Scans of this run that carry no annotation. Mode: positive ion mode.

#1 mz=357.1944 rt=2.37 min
mz,intensity
81.035,5
107.052,4
117.040,5
119.055,9
121.075,4
131.059,6
133.075,5
142.051,5
145.073,5
151.051,4
155.065,4
159.092,11
165.006,4
168.070,4
171.092,4
177.061,4
183.094,5
243.122,4
253.182,14
295.193,4
327.186,5
339.181,25
341.193,6
355.179,83
357.194,100

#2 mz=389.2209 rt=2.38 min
mz,intensity
339.183,77
340.187,17
357.194,41
358.197,6
359.213,3
387.170,4
387.208,7
389.221,100

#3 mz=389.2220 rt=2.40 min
mz,intensity
339.182,75
340.186,13
357.195,40
358.199,5
371.210,3
387.206,8
389.221,100

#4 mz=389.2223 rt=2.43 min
mz,intensity
132.057,3
135.089,3
143.060,3
145.074,3
159.054,3
177.064,5
187.051,3
205.069,3
215.087,3
249.158,3
252.889,4
266.900,4
313.132,4
327.204,3
328.217,3
329.119,4
339.183,68
340.184,5
341.198,3
343.178,4
357.196,31
358.197,11
359.187,4
361.195,4
371.173,4
387.171,16
387.207,34
389.221,100

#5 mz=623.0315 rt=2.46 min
mz,intensity
289.930,5
331.944,7
351.950,6
353.945,3
393.965,12
413.970,9
415.968,8
455.982,13
457.976,4
475.987,13
477.985,26
540.003,72
541.006,9
558.013,23
623.032,100

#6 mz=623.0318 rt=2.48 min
mz,intensity
289.930,6
290.913,5
291.923,4
331.944,9
351.949,7
352.934,4
353.946,4
393.963,18
413.970,12
415.966,12
455.982,16
457.976,5
475.989,17
477.985,34
478.983,4
540.003,87
541.007,9
558.015,26
623.032,100

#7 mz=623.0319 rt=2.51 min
mz,intensity
269.922,4
289.930,4
290.914,4
331.944,9
351.951,5
393.962,17
413.969,11
415.964,12
455.983,16
475.990,18
477.985,28
540.003,81
541.006,8
558.014,24
623.033,100

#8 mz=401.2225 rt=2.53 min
mz,intensity
183.096,1
188.898,1
197.115,1
339.147,1
339.183,2
341.199,18
342.202,3
343.146,1
357.192,1
399.206,5
399.294,2
401.222,100

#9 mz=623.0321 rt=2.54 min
mz,intensity
269.925,4
289.929,5
290.913,4
331.942,9
351.950,6
393.963,18
395.958,4
413.970,11
415.967,10
455.984,17
457.980,6
475.990,16
477.986,33
540.003,83
541.007,10
558.015,26
623.032,100

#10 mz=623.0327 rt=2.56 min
mz,intensity
269.923,4
287.933,4
289.931,6
331.943,11
351.952,7
352.934,4
353.945,4
393.963,21
395.958,4
413.970,13
415.967,13
455.982,17
457.979,5
475.990,16
477.984,33
478.984,4
540.005,80
541.008,11
558.015,32
623.032,100

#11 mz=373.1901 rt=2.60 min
mz,intensity
93.036,4
105.037,4
107.056,4
121.068,4
143.059,3
145.074,4
157.078,3
159.092,3
173.110,4
183.096,6
185.111,3
197.112,4
208.107,3
255.124,4
267.156,4
297.971,5
313.111,3
327.150,6
329.169,4
329.954,3
339.185,5
355.180,20
356.181,4
357.190,9
371.130,3
371.174,27
371.208,9
373.190,100

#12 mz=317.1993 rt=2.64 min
mz,intensity
93.036,67
105.039,100
107.054,92
117.040,55
119.057,87
121.072,48
131.057,64
133.074,90
143.059,68
145.074,93
147.055,43
147.091,68
149.071,39
155.062,39
157.077,86
159.056,42
159.092,88
161.072,69
161.109,45
169.078,57
171.094,72
173.109,61
175.087,52
183.094,44
185.110,47
187.126,41
197.112,51
211.127,43

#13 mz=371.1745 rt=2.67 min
mz,intensity
105.039,3
119.056,6
131.059,5
133.072,6
143.059,5
145.074,8
149.071,5
161.034,4
161.074,4
163.048,4
167.060,3
175.088,4
183.098,4
187.092,4
188.897,4
195.098,4
211.130,5
225.108,4
287.113,4
296.125,4
327.178,5
337.168,3
353.165,18
354.165,4
355.179,7
369.159,4
369.194,11
371.174,100

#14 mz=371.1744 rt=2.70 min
mz,intensity
83.014,6
93.036,6
109.035,6
119.057,9
131.059,4
133.034,5
142.053,5
155.060,5
157.081,6
158.083,4
161.072,6
163.049,7
169.079,5
171.095,5
211.136,5
219.076,5
251.150,6
273.097,5
287.111,7
313.124,5
327.178,7
339.149,6
342.174,5
353.165,17
355.180,20
369.159,8
369.191,6
371.176,100

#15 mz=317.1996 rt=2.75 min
mz,intensity
91.021,35
93.036,30
105.039,100
107.055,52
109.035,31
119.055,47
121.072,45
131.057,56
133.074,83
135.054,33
143.059,60
145.075,87
149.071,42
157.077,77
159.056,41
159.091,52
161.073,47
161.108,31
169.078,37
171.093,46
173.072,50
173.110,29
175.089,36
183.094,38
187.092,38
189.103,28
197.113,46
211.130,31

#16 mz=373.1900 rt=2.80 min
mz,intensity
105.039,23
107.055,12
119.057,19
121.037,15
133.074,27
135.055,18
145.074,29
147.055,14
157.078,17
159.056,12
159.092,20
169.078,13
171.094,28
175.089,15
181.079,16
211.128,15
243.121,17
245.099,22
251.162,15
257.137,13
301.129,25
313.128,35
339.149,16
339.185,25
355.177,41
356.186,15
371.175,41
373.189,100

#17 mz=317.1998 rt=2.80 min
mz,intensity
93.037,53
105.039,87
107.054,68
119.056,80
121.072,67
131.058,82
133.074,100
135.089,38
143.059,66
145.075,88
147.091,96
155.061,40
157.077,78
159.093,84
169.078,61
171.094,81
173.074,38
173.109,44
181.079,36
183.094,73
185.111,43
187.127,35
197.111,63
199.128,44
201.107,34
209.114,37
211.128,39
215.124,41

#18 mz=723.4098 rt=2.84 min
mz,intensity
205.064,5
274.104,5
313.128,15
355.179,25
356.185,8
357.194,40
358.197,10
359.208,5
371.173,24
372.179,7
373.191,100
374.194,22
375.200,6
387.169,37
387.205,35
388.173,12
388.208,10
389.187,17
389.219,7

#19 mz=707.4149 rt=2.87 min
mz,intensity
355.179,37
356.183,9
357.194,58
358.196,12
359.203,4
371.174,10
373.191,100
374.193,24
375.203,4

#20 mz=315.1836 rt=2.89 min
mz,intensity
91.020,35
93.037,35
105.039,100
107.055,51
119.056,88
121.072,35
131.058,43
133.074,84
143.059,71
145.075,95
147.055,49
147.091,77
149.071,76
155.060,41
157.077,96
159.056,42
159.093,52
161.072,37
169.078,83
171.093,41
173.110,34
181.080,48
182.087,43
185.110,35
195.096,62
197.112,52
209.114,47
211.128,42

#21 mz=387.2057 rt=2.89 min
mz,intensity
93.035,5
95.015,4
133.074,6
159.095,4
170.132,10
175.047,7
175.090,4
181.080,7
189.073,4
195.089,5
201.072,4
229.066,6
247.113,15
325.123,4
325.201,9
327.110,11
327.217,5
328.219,4
339.182,8
342.180,4
345.161,4
355.144,6
355.176,8
357.197,6
385.153,6
385.189,18
385.240,4
387.206,100

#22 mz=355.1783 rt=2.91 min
mz,intensity
107.054,11
119.053,10
121.036,5
121.073,5
133.073,11
135.054,6
142.049,8
143.059,5
145.074,13
151.045,5
157.080,5
159.090,11
163.049,7
181.078,5
194.090,6
195.096,6
197.110,6
199.089,7
209.116,6
211.135,6
215.031,5
219.083,5
251.157,5
278.096,5
337.166,14
339.181,56
353.160,9
355.179,100

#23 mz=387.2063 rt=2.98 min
mz,intensity
105.040,1
119.057,1
131.056,1
161.070,1
199.127,1
205.064,1
215.047,1
218.123,1
225.107,1
233.097,2
285.170,1
325.168,1
325.204,1
327.110,1
327.139,1
327.217,2
339.185,4
341.166,1
353.163,1
355.140,1
357.189,3
359.173,1
369.190,5
370.204,1
371.174,1
371.215,2
385.190,8
387.206,100

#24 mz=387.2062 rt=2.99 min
mz,intensity
121.073,1
131.059,1
133.073,1
137.034,1
143.059,1
155.058,1
175.089,1
215.049,3
233.098,9
247.116,1
259.113,1
287.115,1
301.129,1
325.204,1
327.148,1
327.220,1
339.183,4
340.187,1
341.167,1
343.133,1
355.139,3
357.159,1
357.193,1
369.194,6
370.198,2
371.176,1
385.188,11
387.206,100

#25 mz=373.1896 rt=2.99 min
mz,intensity
109.035,6
117.042,7
131.062,6
155.060,6
169.074,5
171.094,8
173.070,5
179.063,7
185.110,6
197.112,8
203.082,5
259.115,68
260.117,14
285.135,7
297.169,6
313.129,31
313.165,27
314.140,6
327.145,10
327.181,5
339.181,12
340.177,5
341.160,10
353.163,10
355.180,19
371.173,100
371.210,59
373.189,79

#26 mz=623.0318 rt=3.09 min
mz,intensity
289.930,5
331.943,8
351.951,5
393.963,15
395.961,4
413.971,9
415.965,9
455.984,13
457.975,4
475.990,17
477.986,27
540.005,84
541.007,8
558.015,25
623.032,100

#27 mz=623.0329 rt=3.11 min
mz,intensity
289.931,6
291.927,4
331.943,10
351.948,6
353.946,4
393.963,15
413.970,12
415.965,10
455.982,15
457.980,6
475.988,19
477.986,32
540.004,90
541.009,9
558.015,27
623.033,100

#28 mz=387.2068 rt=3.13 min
mz,intensity
337.167,47
338.173,8
355.177,10
369.195,100
370.199,25
371.206,5
385.192,17
387.206,60

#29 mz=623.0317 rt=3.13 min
mz,intensity
289.932,5
331.942,11
351.952,5
393.964,18
413.968,9
415.966,10
455.984,14
457.976,5
475.990,19
477.985,30
540.004,83
541.006,9
558.016,25
623.032,100

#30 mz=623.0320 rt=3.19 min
mz,intensity
331.942,8
351.953,8
353.946,4
393.963,17
413.971,12
415.966,9
455.983,15
457.980,5
475.989,14
477.985,31
478.982,4
540.003,83
541.008,9
558.015,32
623.032,100

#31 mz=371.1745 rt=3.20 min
mz,intensity
93.037,9
95.019,7
107.054,15
119.057,7
133.075,14
135.093,8
147.058,9
161.104,10
163.053,9
164.088,7
175.054,7
175.092,7
185.114,9
187.052,13
189.079,7
191.043,7
197.071,8
201.067,7
211.968,7
215.121,7
243.116,7
329.159,8
353.162,19
355.180,37
356.185,11
369.156,23
369.194,51
371.175,100

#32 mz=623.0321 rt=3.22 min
mz,intensity
289.930,6
311.937,4
331.944,7
351.953,5
393.963,15
413.970,13
415.964,9
455.983,16
457.976,4
475.990,17
477.985,28
540.004,80
541.005,10
558.015,23
623.032,100

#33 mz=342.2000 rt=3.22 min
mz,intensity
93.037,10
105.039,6
107.057,8
119.056,9
119.981,12
121.072,5
123.088,7
131.058,7
133.073,9
135.091,4
137.995,100
138.997,5
147.090,14
149.070,7
151.087,4
155.063,5
159.058,5
159.094,9
161.107,12
171.097,5
185.038,4
187.089,6
195.097,4
196.109,4
197.109,6
252.257,4
285.206,5
342.203,10

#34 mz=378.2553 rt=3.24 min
mz,intensity
109.070,6
135.054,15
139.085,6
149.071,14
151.050,36
152.119,9
163.051,68
164.055,7
165.067,100
166.071,11
175.053,6
177.069,49
189.070,21
191.086,24
203.087,68
204.092,9
205.101,18
217.103,8
255.160,9
273.137,6
273.170,30
283.156,29
284.158,8
301.168,51
302.170,14
333.195,87
334.200,12
376.278,8

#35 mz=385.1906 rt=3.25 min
mz,intensity
98.956,2
109.070,3
119.057,5
121.035,2
121.072,3
123.052,4
123.087,3
133.074,3
159.089,3
182.090,3
183.012,2
187.089,4
197.111,3
201.072,3
202.143,3
223.049,3
325.204,8
327.138,4
327.216,4
343.143,3
344.222,2
355.167,4
359.174,3
369.160,3
369.195,5
373.162,3
383.172,7
385.191,100

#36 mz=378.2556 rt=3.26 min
mz,intensity
97.069,8
107.055,7
109.071,8
121.072,6
135.054,16
149.071,12
151.050,36
151.087,8
163.052,71
164.055,8
165.067,100
166.071,9
175.052,7
177.069,46
189.071,22
191.086,28
203.087,59
204.089,8
205.102,16
217.104,9
255.160,10
273.135,6
273.171,25
283.156,29
301.168,42
302.169,7
333.195,75
334.199,12

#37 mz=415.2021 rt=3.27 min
mz,intensity
143.058,4
244.089,4
313.129,13
335.156,5
337.166,31
353.162,19
354.165,5
355.178,94
356.183,17
357.193,33
358.195,6
371.172,10
373.188,7
397.191,24
398.200,4
413.187,16
415.202,100

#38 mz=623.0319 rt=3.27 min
mz,intensity
289.931,5
331.942,7
351.950,6
393.962,16
413.969,10
415.966,10
455.982,15
457.979,4
475.990,14
477.985,28
540.003,75
541.007,8
558.014,21
623.032,100

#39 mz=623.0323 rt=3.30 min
mz,intensity
289.931,4
331.943,9
351.948,6
353.946,5
393.963,14
413.969,9
415.966,10
455.981,13
457.979,5
475.989,19
477.985,30
540.003,77
541.006,9
558.015,27
623.032,100

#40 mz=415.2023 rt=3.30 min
mz,intensity
91.023,9
93.036,5
96.051,5
107.056,5
117.040,6
121.071,8
123.052,6
145.078,7
159.056,6
161.070,6
171.094,7
231.124,5
291.117,6
297.129,10
337.164,9
353.163,63
354.168,17
355.177,85
356.184,21
357.158,19
357.192,33
359.158,4
371.173,38
372.179,15
373.185,9
397.196,8
413.186,48
415.203,100

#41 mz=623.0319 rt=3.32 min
mz,intensity
289.930,5
291.926,4
331.944,8
351.950,7
393.963,18
413.970,9
415.965,8
455.982,16
457.978,6
475.989,19
477.985,28
540.004,82
541.006,10
558.016,28
623.033,100

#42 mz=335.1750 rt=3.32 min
mz,intensity
93.037,31
105.039,44
109.034,31
119.056,51
121.036,27
121.072,30
131.058,52
133.074,52
135.053,27
143.059,37
145.075,60
147.054,31
147.090,28
155.060,33
157.077,44
159.057,41
159.092,47
161.072,59
169.078,56
171.094,49
173.110,30
187.090,27
197.112,47
211.129,39
229.142,44
239.126,39
257.138,100
275.150,31

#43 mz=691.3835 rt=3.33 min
mz,intensity
297.134,20
355.178,6
357.158,100
358.161,23

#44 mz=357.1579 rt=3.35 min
mz,intensity
257.138,6
297.133,100
298.137,13
355.179,18
357.159,85

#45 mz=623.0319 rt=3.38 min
mz,intensity
262.238,6
289.930,4
291.144,6
331.942,9
351.950,5
353.945,4
393.961,19
413.973,12
415.968,12
455.984,15
457.978,5
475.988,18
477.985,29
540.003,81
541.005,10
558.014,25
623.031,100

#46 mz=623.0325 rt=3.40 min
mz,intensity
262.239,13
269.923,4
289.929,4
291.143,4
331.944,8
351.952,5
353.948,4
373.956,4
393.963,17
395.961,4
413.970,11
415.965,10
455.982,17
457.981,5
475.989,15
477.987,28
478.977,4
540.004,85
541.007,11
558.014,26
623.031,100

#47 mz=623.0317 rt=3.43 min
mz,intensity
262.237,29
263.241,6
289.931,5
331.944,9
351.951,5
393.964,16
413.971,12
415.965,10
455.982,13
457.977,5
475.988,15
477.984,31
540.004,89
541.004,9
558.014,25
623.032,100

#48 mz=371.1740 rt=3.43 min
mz,intensity
109.031,3
109.070,4
123.051,3
131.057,3
133.073,3
135.053,4
145.077,3
161.073,4
161.108,4
173.034,3
189.068,4
189.107,3
210.067,3
213.146,4
224.925,3
232.118,3
267.160,4
285.127,3
313.130,4
313.164,5
327.185,3
339.156,5
353.164,5
354.163,3
355.179,10
369.161,7
369.194,7
371.174,100

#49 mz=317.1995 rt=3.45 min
mz,intensity
93.037,49
105.039,69
107.054,94
119.056,100
121.072,56
129.044,40
131.058,81
133.073,93
135.090,39
143.059,58
145.075,83
147.091,43
149.071,41
155.060,38
157.076,85
159.056,56
159.093,79
161.071,60
169.078,55
171.094,75
173.110,65
175.089,44
182.086,38
183.094,54
185.111,44
197.111,52
199.127,46
213.146,37

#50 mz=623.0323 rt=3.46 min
mz,intensity
262.237,11
289.929,5
331.942,9
351.952,7
393.963,18
413.969,11
415.967,11
455.984,15
457.977,5
475.990,15
477.985,30
540.003,85
541.007,11
558.015,26
623.032,100

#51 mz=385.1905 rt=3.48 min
mz,intensity
107.056,3
109.030,2
133.074,2
137.069,4
138.981,2
157.075,2
159.095,3
161.072,3
192.072,2
213.117,2
227.128,2
239.046,2
283.156,2
313.130,3
323.145,3
323.188,3
325.206,2
327.138,2
327.182,2
341.162,2
341.196,4
343.166,2
355.175,5
357.193,5
367.179,7
369.188,4
383.177,12
385.190,100

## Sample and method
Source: Sarcophyton glaucum
Mass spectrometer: maXis
Run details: latitude and longitude as deposited: 7.54 N, 134.47 E; extract: dichloromethane-methanol (1:1); setting: West Channel; material: soft coral crude extract; method: C18 reverse phase, ESI positive, maXis; strain: S. glaucum clade F
Study: Sarcophyton coral samples from Palau
Tags: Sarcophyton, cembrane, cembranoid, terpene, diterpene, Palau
